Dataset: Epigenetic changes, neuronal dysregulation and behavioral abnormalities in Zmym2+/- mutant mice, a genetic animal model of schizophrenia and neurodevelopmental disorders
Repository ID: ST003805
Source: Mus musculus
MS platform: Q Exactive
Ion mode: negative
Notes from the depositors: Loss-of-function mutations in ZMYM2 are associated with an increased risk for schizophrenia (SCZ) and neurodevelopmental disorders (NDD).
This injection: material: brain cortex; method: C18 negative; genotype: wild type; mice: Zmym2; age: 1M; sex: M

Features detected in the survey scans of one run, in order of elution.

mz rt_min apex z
117.928 14.35 1.2e6 -
321.204 14.36 3.2e5 1
107.036 14.37 5.6e5 -
146.011 14.38 4.9e5 1
112.985 14.39 1.1e6 1
83.025 14.39 9.7e5 -
107.036 14.40 1.0e6 -
89.024 14.40 8.5e5 -
96.960 14.40 2.0e6 -
145.052 14.40 4.6e5 -
131.036 14.40 4.3e5 -
150.991 14.40 4.1e5 -
802.559 14.42 2.2e6 1
826.559 14.42 1.6e6 1
819.550 14.42 5.5e5 1
255.232 14.42 4.4e5 -
127.001 14.43 5.4e5 -
129.976 14.43 4.4e5 -
130.041 14.43 3.3e5 -
121.999 14.43 2.8e6 -
83.025 14.43 1.2e6 -
107.044 14.43 4.4e5 -
109.040 14.43 3.8e5 -
146.011 14.44 5.0e5 -
106.005 14.46 1.7e6 -
117.928 14.46 1.6e6 -
112.985 14.46 1.1e6 -
377.272 14.46 3.5e5 -
107.036 14.47 8.5e5 -
89.024 14.47 7.8e5 -
145.052 14.47 5.4e5 -
127.001 14.47 5.1e5 -
131.036 14.47 4.9e5 -
109.040 14.47 4.1e5 -
130.041 14.47 4.1e5 -
96.960 14.48 1.9e6 -
122.976 14.48 1.7e6 -
134.894 14.50 2.2e6 -
122.976 14.51 2.5e6 -
75.809 14.52 4.3e5 -
